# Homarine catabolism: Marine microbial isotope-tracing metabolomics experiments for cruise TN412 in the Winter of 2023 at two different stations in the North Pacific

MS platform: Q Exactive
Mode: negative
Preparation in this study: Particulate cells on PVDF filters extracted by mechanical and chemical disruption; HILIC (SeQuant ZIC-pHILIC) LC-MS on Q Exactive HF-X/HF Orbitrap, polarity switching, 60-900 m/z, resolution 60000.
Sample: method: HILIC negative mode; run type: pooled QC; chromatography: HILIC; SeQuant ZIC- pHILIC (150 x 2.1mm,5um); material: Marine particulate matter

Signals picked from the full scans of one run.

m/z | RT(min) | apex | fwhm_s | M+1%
120.056 | 5.75 | 1.2e5 | 6 | -
145.051 | 5.75 | 1.2e5 | 7 | -
105.045 | 5.75 | 1.0e5 | 6 | -
130.040 | 5.75 | 9.4e4 | 6 | -
134.035 | 5.75 | 6.3e4 | 8 | -
61.017 | 5.75 | 5.4e4 | 22 | -
171.067 | 5.75 | 5.1e4 | 6 | -
72.992 | 5.75 | 5.1e4 | 20 | -
82.040 | 5.76 | 1.8e5 | 7 | -
66.009 | 5.76 | 1.4e5 | 11 | -
68.013 | 5.76 | 1.1e5 | 10 | -
92.024 | 5.76 | 9.7e4 | 9 | -
81.045 | 5.76 | 7.9e4 | 4 | -
136.051 | 5.76 | 6.6e4 | 8 | -
65.997 | 5.76 | 6.5e4 | 11 | -
95.024 | 5.76 | 5.9e4 | 11 | -
124.051 | 5.76 | 5.3e4 | 11 | -
63.991 | 5.76 | 4.3e4 | 7 | -
138.066 | 5.76 | 3.9e4 | 11 | -
325.185 | 5.76 | 3.6e4 | 15 | -
95.975 | 5.76 | 2.8e4 | 9 | -
249.046 | 5.78 | 3.3e4 | 11 | -
188.939 | 5.78 | 2.6e4 | 7 | -
151.039 | 5.79 | 4.0e4 | 14 | -
214.080 | 5.82 | 1.4e5 | 168 | -
172.957 | 5.82 | 3.5e4 | 16 | -
236.861 | 5.85 | 5.1e4 | 33 | -
357.062 | 5.85 | 4.2e4 | 21 | -
292.192 | 5.85 | 2.4e4 | 7 | -
132.056 | 5.88 | 1.4e5 | 6 | -
163.062 | 5.88 | 4.4e4 | 6 | -
79.956 | 5.88 | 4.0e4 | 16 | -
235.121 | 5.90 | 1.1e5 | 155 | -
61.036 | 5.90 | 8.5e4 | 40 | -
105.045 | 5.91 | 8.0e4 | 6 | -
61.027 | 5.91 | 7.2e4 | 5 | -
206.046 | 5.91 | 4.2e4 | 51 | -
111.055 | 5.91 | 3.8e4 | 6 | -
188.905 | 5.93 | 4.4e4 | 6 | -
112.984 | 5.93 | 4.1e4 | 10 | -
239.113 | 5.93 | 4.0e4 | 47 | -
239.107 | 5.93 | 3.3e4 | 13 | -
129.018 | 5.95 | 4.4e4 | 13 | -
227.202 | 5.95 | 3.5e4 | 16 | -
199.170 | 5.96 | 3.7e4 | 22 | -
249.046 | 5.96 | 2.8e4 | 5 | -
101.980 | 5.96 | 2.6e4 | 6 | -
114.935 | 5.98 | 1.0e5 | 8 | -
115.003 | 5.98 | 3.3e4 | 10 | -
82.040 | 6.04 | 1.7e5 | 6 | -
123.055 | 6.04 | 8.0e4 | 6 | -
81.045 | 6.04 | 4.7e4 | 8 | -
212.132 | 6.05 | 4.6e4 | 190 | -
61.998 | 6.07 | 1.2e5 | 461 | -
209.949 | 6.08 | 9.1e4 | 10 | -
62.991 | 6.08 | 5.3e4 | 12 | -
146.024 | 6.08 | 4.9e4 | 5 | -
95.975 | 6.08 | 4.0e4 | 14 | -
72.992 | 6.08 | 3.7e4 | 17 | -
62.984 | 6.10 | 1.9e5 | 14 | -
162.939 | 6.10 | 1.6e5 | 16 | -
152.038 | 6.10 | 4.4e4 | 14 | -
161.913 | 6.11 | 1.4e5 | 11 | -
61.978 | 6.11 | 1.0e5 | 11 | -
227.057 | 6.11 | 4.9e4 | 27 | -
135.970 | 6.13 | 5.8e4 | 7 | -
212.017 | 6.13 | 3.9e4 | 62 | -
115.920 | 6.14 | 6.0e4 | 9 | -
311.169 | 6.14 | 5.0e4 | 5 | -
61.027 | 6.17 | 7.6e4 | 11 | -
473.283 | 6.17 | 6.5e4 | 6 | -
154.087 | 6.17 | 5.8e4 | 117 | -
114.935 | 6.20 | 1.1e5 | 15 | -
339.905 | 6.20 | 1.1e5 | 11 | -
91.039 | 6.20 | 9.5e4 | 17 | -
107.035 | 6.22 | 2.3e5 | 6 | -
91.029 | 6.22 | 1.9e5 | 16 | -
82.040 | 6.22 | 1.8e5 | 7 | -
65.013 | 6.22 | 1.7e5 | 7 | -
132.056 | 6.22 | 1.6e5 | 5 | -
92.024 | 6.22 | 1.3e5 | 5 | -
105.045 | 6.22 | 1.1e5 | 8 | -
145.051 | 6.22 | 7.5e4 | 6 | -
81.045 | 6.22 | 6.9e4 | 12 | -
123.055 | 6.22 | 6.2e4 | 6 | -
72.969 | 6.22 | 5.8e4 | 57 | -
110.035 | 6.22 | 5.6e4 | 6 | -
273.077 | 6.23 | 6.2e4 | 17 | -
112.985 | 6.23 | 4.1e4 | 7 | -
61.027 | 6.25 | 5.8e4 | 8 | -
82.029 | 6.25 | 5.6e4 | 7 | -
68.013 | 6.25 | 5.4e4 | 12 | -
65.997 | 6.25 | 4.9e4 | 6 | -
130.040 | 6.25 | 4.8e4 | 16 | -
136.039 | 6.28 | 2.9e4 | 10 | -
66.008 | 6.30 | 7.0e4 | 38 | -
129.018 | 6.30 | 4.6e4 | 17 | -
182.931 | 6.30 | 4.6e4 | 22 | -
222.970 | 6.31 | 3.9e4 | 27 | -
211.280 | 6.31 | 3.4e4 | 39 | -
249.047 | 6.31 | 2.9e4 | 12 | -
143.057 | 6.33 | 5.3e4 | 19 | -
311.169 | 6.33 | 4.2e4 | 5 | -
99.067 | 6.33 | 3.3e4 | 12 | -
293.176 | 6.34 | 5.7e4 | 27 | -
239.113 | 6.34 | 3.6e4 | 88 | -
283.638 | 6.36 | 4.5e4 | 385 | -
172.007 | 6.37 | 7.3e4 | 11 | -
61.004 | 6.37 | 5.8e4 | 24 | -
61.027 | 6.37 | 5.5e4 | 9 | -
171.067 | 6.37 | 3.9e4 | 10 | -
107.024 | 6.37 | 3.1e4 | 5 | -
144.060 | 6.39 | 1.1e5 | 20 | -
145.051 | 6.39 | 5.0e4 | 8 | -
473.283 | 6.39 | 4.1e4 | 13 | -
120.056 | 6.42 | 6.1e4 | 18 | -
126.904 | 6.42 | 3.6e4 | 21 | -
78.918 | 6.42 | 2.2e4 | 5 | -
61.010 | 6.44 | 4.0e4 | 12 | -
114.935 | 6.45 | 9.1e4 | 7 | -
95.975 | 6.45 | 3.8e4 | 12 | -
61.003 | 6.47 | 1.3e5 | 13 | -
236.861 | 6.47 | 3.4e4 | 9 | -
239.107 | 6.47 | 3.1e4 | 29 | -
311.169 | 6.48 | 3.3e4 | 10 | -
115.075 | 6.50 | 1.4e5 | 50 | -
157.011 | 6.50 | 3.5e4 | 16 | -
206.046 | 6.50 | 2.9e4 | 17 | -
227.202 | 6.50 | 2.8e4 | 6 | -
287.993 | 6.50 | 2.6e4 | 7 | -
144.975 | 6.50 | 2.2e4 | 10 | -
238.128 | 6.51 | 6.4e4 | 61 | -
221.155 | 6.51 | 4.4e4 | 32 | -
94.992 | 6.51 | 2.3e4 | 15 | -
61.037 | 6.53 | 3.3e4 | 9 | -
80.916 | 6.55 | 3.8e4 | 23 | -
123.901 | 6.55 | 3.0e4 | 15 | -
122.071 | 6.55 | 2.1e4 | 6 | -
91.021 | 6.58 | 1.7e5 | 74 | -
123.055 | 6.58 | 4.2e4 | 10 | -
111.019 | 6.59 | 8.3e4 | 26 | -
207.066 | 6.59 | 8.2e4 | 14 | -
135.970 | 6.59 | 5.5e4 | 50 | -
199.170 | 6.59 | 4.6e4 | 41 | -
61.027 | 6.61 | 7.0e4 | 29 | -
212.874 | 6.61 | 3.6e4 | 34 | -
206.046 | 6.61 | 3.5e4 | 4 | -
473.283 | 6.62 | 4.6e4 | 5 | -
184.007 | 6.62 | 4.0e4 | 61 | -
96.008 | 6.64 | 2.8e4 | 12 | -
151.039 | 6.65 | 3.1e4 | 7 | -
171.138 | 6.65 | 3.1e4 | 21 | -
61.005 | 6.67 | 6.5e4 | 20 | -
283.630 | 6.67 | 4.3e4 | 62 | -
95.975 | 6.67 | 3.4e4 | 7 | -
214.082 | 6.69 | 1.4e5 | 21 | -
107.035 | 6.69 | 1.2e5 | 6 | -
109.040 | 6.69 | 1.2e5 | 8 | -
212.132 | 6.70 | 4.7e4 | 80 | -
260.880 | 6.70 | 4.3e4 | 48 | -
79.956 | 6.72 | 3.6e4 | 37 | -
72.992 | 6.72 | 3.4e4 | 17 | -
355.188 | 6.72 | 2.1e4 | 7 | -
114.935 | 6.73 | 7.6e4 | 8 | -
61.008 | 6.73 | 5.4e4 | 15 | -
167.053 | 6.76 | 3.2e4 | 7 | -
61.010 | 6.78 | 3.9e4 | 7 | -
220.887 | 6.79 | 7.7e4 | 62 | -
72.969 | 6.79 | 4.4e4 | 18 | -
162.939 | 6.81 | 3.7e4 | 44 | -
115.003 | 6.82 | 3.2e4 | 9 | -
148.112 | 6.84 | 4.1e4 | 64 | -
114.935 | 6.85 | 8.8e4 | 6 | -
129.055 | 6.87 | 3.0e4 | 11 | -
80.011 | 6.89 | 6.6e4 | 25 | -
287.993 | 6.89 | 4.0e4 | 19 | -
167.931 | 6.89 | 3.4e4 | 7 | -
164.071 | 6.90 | 7.3e4 | 18 | -
212.874 | 6.90 | 2.8e4 | 17 | -
239.140 | 6.92 | 7.2e4 | 53 | -
61.006 | 6.92 | 3.5e4 | 6 | -
87.008 | 6.92 | 3.3e4 | 32 | -
178.934 | 6.92 | 3.2e4 | 15 | -
162.959 | 6.98 | 3.4e4 | 16 | -
236.861 | 6.98 | 2.9e4 | 10 | -
61.027 | 6.99 | 6.1e4 | 8 | -
91.029 | 7.01 | 1.0e5 | 4 | -
61.017 | 7.01 | 9.9e4 | 13 | -
188.939 | 7.01 | 2.5e4 | 16 | -
115.075 | 7.02 | 1.6e5 | 32 | -
61.036 | 7.02 | 7.0e4 | 26 | -
211.280 | 7.02 | 3.0e4 | 37 | -
80.916 | 7.02 | 2.5e4 | 10 | -
172.121 | 7.04 | 3.4e4 | 14 | -
249.045 | 7.04 | 2.6e4 | 10 | -
473.284 | 7.07 | 2.5e4 | 6 | -
114.019 | 7.09 | 2.5e4 | 8 | -
120.056 | 7.10 | 7.1e4 | 9 | -
105.045 | 7.10 | 6.1e4 | 13 | -
244.906 | 7.10 | 4.4e4 | 43 | -
62.984 | 7.10 | 3.5e4 | 9 | -
325.185 | 7.10 | 2.9e4 | 10 | -
327.985 | 7.12 | 3.2e4 | 6 | -
117.018 | 7.12 | 2.4e4 | 10 | -
61.002 | 7.13 | 2.1e5 | 6 | -
63.991 | 7.13 | 5.5e4 | 15 | -
61.009 | 7.13 | 3.6e4 | 35 | -
123.055 | 7.13 | 3.4e4 | 13 | -
560.876 | 7.13 | 3.1e4 | 23 | -
112.985 | 7.13 | 2.7e4 | 18 | -
154.947 | 7.15 | 3.7e4 | 34 | -
287.993 | 7.15 | 3.0e4 | 6 | -
167.931 | 7.16 | 3.2e4 | 25 | -
107.035 | 7.18 | 1.5e5 | 10 | -
95.985 | 7.21 | 6.1e4 | 9 | -
135.030 | 7.21 | 4.4e4 | 19 | -
157.012 | 7.21 | 3.4e4 | 29 | -
222.970 | 7.21 | 3.3e4 | 16 | -
171.138 | 7.22 | 3.6e4 | 19 | -
80.916 | 7.22 | 2.8e4 | 6 | -
327.986 | 7.25 | 3.7e4 | 18 | -
96.959 | 7.27 | 1.0e5 | 93 | -
188.939 | 7.27 | 5.5e4 | 6 | -
61.027 | 7.27 | 5.1e4 | 7 | -
123.901 | 7.29 | 4.3e4 | 47 | -
116.933 | 7.29 | 4.0e4 | 45 | -
134.894 | 7.29 | 3.1e4 | 8 | -
167.057 | 7.30 | 1.4e5 | 201 | -
221.154 | 7.30 | 2.6e4 | 6 | -
99.925 | 7.30 | 2.2e4 | 6 | -
79.956 | 7.33 | 7.6e4 | 30 | -
87.008 | 7.35 | 3.9e4 | 37 | -
473.283 | 7.35 | 3.9e4 | 17 | -
115.075 | 7.36 | 1.4e5 | 40 | -
114.935 | 7.36 | 6.4e4 | 13 | -
82.040 | 7.38 | 1.3e5 | 6 | -
132.056 | 7.38 | 1.3e5 | 7 | -
81.045 | 7.38 | 6.6e4 | 5 | -
99.019 | 7.38 | 6.1e4 | 9 | -
111.019 | 7.38 | 4.7e4 | 5 | -
61.011 | 7.38 | 4.0e4 | 32 | -
80.916 | 7.38 | 2.9e4 | 6 | -
129.055 | 7.38 | 2.9e4 | 16 | -
272.019 | 7.39 | 3.7e4 | 12 | -
101.023 | 7.39 | 3.3e4 | 40 | -
159.066 | 7.39 | 2.2e4 | 6 | -
133.032 | 7.42 | 3.0e4 | 9 | -
212.874 | 7.42 | 2.6e4 | 5 | -
96.984 | 7.44 | 2.7e4 | 9 | -
221.154 | 7.45 | 2.6e4 | 8 | -
171.138 | 7.47 | 2.9e4 | 6 | -
114.935 | 7.48 | 6.3e4 | 6 | -
115.003 | 7.48 | 3.3e4 | 18 | -
151.039 | 7.48 | 2.6e4 | 11 | -
78.918 | 7.50 | 2.9e4 | 8 | -
61.005 | 7.52 | 4.6e4 | 12 | -
91.029 | 7.53 | 9.8e4 | 6 | -
283.630 | 7.53 | 3.4e4 | 12 | -
95.975 | 7.55 | 3.8e4 | 28 | -
82.029 | 7.55 | 3.6e4 | 7 | -
250.037 | 7.56 | 3.1e4 | 19 | -
63.991 | 7.58 | 4.6e4 | 25 | -
93.017 | 7.58 | 3.3e4 | 20 | -
61.027 | 7.61 | 6.6e4 | 7 | -
101.980 | 7.61 | 4.3e4 | 33 | -
148.112 | 7.61 | 3.5e4 | 18 | -
72.992 | 7.61 | 3.4e4 | 16 | -
171.138 | 7.61 | 3.0e4 | 13 | -
167.931 | 7.62 | 2.8e4 | 9 | -
114.935 | 7.65 | 7.0e4 | 9 | -
80.916 | 7.67 | 3.5e4 | 19 | -
273.077 | 7.68 | 3.7e4 | 25 | -
61.001 | 7.70 | 1.8e5 | 6 | -
61.027 | 7.70 | 7.4e4 | 10 | -
140.985 | 7.70 | 5.5e4 | 11 | -
167.053 | 7.70 | 3.1e4 | 4 | -
91.029 | 7.72 | 2.2e5 | 4 | -
132.056 | 7.72 | 1.8e5 | 5 | -
118.040 | 7.72 | 8.3e4 | 4 | -
131.035 | 7.72 | 6.7e4 | 7 | -
130.086 | 7.73 | 1.1e5 | 15 | -
154.087 | 7.73 | 2.8e4 | 10 | -
146.024 | 7.75 | 4.6e4 | 85 | -
144.975 | 7.78 | 3.8e4 | 12 | -
180.052 | 7.78 | 3.1e4 | 6 | -
72.969 | 7.78 | 3.0e4 | 8 | -
336.328 | 7.79 | 4.4e4 | 29 | -
184.007 | 7.79 | 3.6e4 | 25 | -
77.968 | 7.79 | 3.4e4 | 13 | -
121.051 | 7.81 | 1.0e5 | 12 | -
148.051 | 7.81 | 7.9e4 | 15 | -
122.035 | 7.81 | 6.5e4 | 13 | -
95.024 | 7.81 | 6.1e4 | 15 | -
66.008 | 7.81 | 5.6e4 | 19 | -
199.170 | 7.81 | 3.8e4 | 13 | -
227.051 | 7.81 | 3.8e4 | 42 | -
151.039 | 7.81 | 3.4e4 | 19 | -
68.013 | 7.82 | 9.1e4 | 5 | -
244.906 | 7.82 | 4.7e4 | 32 | -
61.005 | 7.84 | 8.3e4 | 11 | -
272.019 | 7.84 | 3.6e4 | 21 | -
114.935 | 7.85 | 6.7e4 | 12 | -
188.939 | 7.87 | 4.3e4 | 41 | -
82.960 | 7.87 | 2.6e4 | 6 | -
63.991 | 7.88 | 5.2e4 | 9 | -
260.880 | 7.88 | 3.9e4 | 51 | -
273.077 | 7.88 | 3.2e4 | 24 | -
133.032 | 7.88 | 2.6e4 | 5 | -
188.093 | 7.88 | 2.5e4 | 25 | -
114.935 | 7.90 | 5.0e4 | 5 | -
61.010 | 7.90 | 4.2e4 | 10 | -
72.992 | 7.90 | 4.0e4 | 14 | -
327.986 | 7.90 | 3.9e4 | 24 | -
95.975 | 7.90 | 3.5e4 | 14 | -
162.067 | 7.92 | 3.5e4 | 10 | -
251.032 | 7.92 | 3.5e4 | 16 | -
145.051 | 7.93 | 1.6e5 | 8 | -
92.024 | 7.93 | 1.4e5 | 5 | -
82.040 | 7.93 | 1.4e5 | 5 | -
65.013 | 7.93 | 1.2e5 | 7 | -
82.029 | 7.93 | 1.0e5 | 15 | -
123.055 | 7.93 | 8.6e4 | 13 | -
136.051 | 7.93 | 7.7e4 | 8 | -
111.055 | 7.93 | 6.7e4 | 17 | -
65.997 | 7.93 | 6.0e4 | 13 | -
107.024 | 7.93 | 5.4e4 | 13 | -
109.941 | 7.93 | 3.8e4 | 37 | -
211.280 | 7.93 | 3.3e4 | 30 | -
129.055 | 7.93 | 2.7e4 | 7 | -
134.035 | 7.95 | 7.9e4 | 13 | -
81.045 | 7.95 | 5.4e4 | 6 | -
101.023 | 7.95 | 3.5e4 | 11 | -
238.128 | 7.95 | 2.5e4 | 5 | -
171.138 | 7.96 | 3.7e4 | 16 | -
120.056 | 7.98 | 1.6e5 | 15 | -
105.045 | 7.98 | 1.4e5 | 15 | -
163.062 | 7.98 | 9.2e4 | 19 | -
133.051 | 7.98 | 7.8e4 | 5 | -
124.051 | 7.98 | 6.1e4 | 13 | -
110.035 | 7.98 | 5.6e4 | 6 | -
293.177 | 7.98 | 4.7e4 | 52 | -
111.019 | 7.98 | 3.9e4 | 16 | -
212.874 | 7.98 | 3.4e4 | 41 | -
115.003 | 7.98 | 3.2e4 | 20 | -
154.087 | 7.98 | 2.1e4 | 13 | -
119.034 | 7.99 | 3.2e4 | 29 | -
61.027 | 8.01 | 7.3e4 | 12 | -
222.970 | 8.01 | 3.1e4 | 6 | -
139.937 | 8.02 | 3.4e4 | 21 | -
167.053 | 8.02 | 2.9e4 | 16 | -
178.072 | 8.05 | 1.1e5 | 11 | -
123.901 | 8.05 | 3.8e4 | 17 | -
144.975 | 8.05 | 3.3e4 | 5 | -
114.935 | 8.07 | 4.9e4 | 8 | -
116.071 | 8.08 | 1.1e5 | 12 | -
117.928 | 8.08 | 5.1e4 | 17 | -
283.629 | 8.08 | 3.7e4 | 9 | -
99.925 | 8.08 | 2.8e4 | 8 | -
169.098 | 8.10 | 1.9e5 | 130 | -
95.975 | 8.10 | 5.3e4 | 14 | -
61.009 | 8.11 | 3.5e4 | 10 | -
78.918 | 8.11 | 2.1e4 | 8 | -
148.112 | 8.13 | 3.4e4 | 38 | -
61.026 | 8.16 | 4.7e4 | 11 | -
266.011 | 8.16 | 2.9e4 | 13 | -
61.017 | 8.21 | 8.2e4 | 7 | -
114.935 | 8.21 | 4.4e4 | 4 | -
116.933 | 8.25 | 3.0e4 | 27 | -
204.913 | 8.30 | 2.2e5 | 15 | -
122.967 | 8.30 | 1.7e5 | 4 | -
162.959 | 8.30 | 1.3e5 | 4 | -
80.011 | 8.30 | 1.2e5 | 5 | -
139.975 | 8.30 | 1.2e5 | 4 | -
188.939 | 8.30 | 1.1e5 | 4 | -
95.985 | 8.30 | 9.6e4 | 5 | -
244.906 | 8.30 | 9.5e4 | 9 | -
78.918 | 8.30 | 7.3e4 | 5 | -
182.931 | 8.30 | 6.1e4 | 48 | -
260.880 | 8.30 | 5.8e4 | 16 | -
114.935 | 8.30 | 5.8e4 | 8 | -
228.932 | 8.30 | 5.1e4 | 18 | -
112.985 | 8.30 | 4.6e4 | 17 | -
239.113 | 8.30 | 3.9e4 | 33 | -
248.900 | 8.30 | 3.5e4 | 7 | -
61.036 | 8.31 | 8.7e4 | 52 | -
112.998 | 8.31 | 4.5e4 | 8 | -
72.969 | 8.31 | 4.0e4 | 22 | -
101.980 | 8.31 | 3.9e4 | 17 | -
151.039 | 8.31 | 3.6e4 | 16 | -
65.013 | 8.33 | 1.9e5 | 4 | -
92.024 | 8.33 | 1.8e5 | 4 | -
68.013 | 8.33 | 1.4e5 | 6 | -
82.040 | 8.33 | 1.4e5 | 5 | -
82.029 | 8.33 | 1.3e5 | 5 | -
66.009 | 8.33 | 1.1e5 | 11 | -
186.078 | 8.33 | 1.1e5 | 7 | -
107.043 | 8.33 | 1.0e5 | 12 | -
81.045 | 8.33 | 9.1e4 | 4 | -
61.027 | 8.33 | 7.9e4 | 18 | -
138.066 | 8.33 | 6.2e4 | 8 | -
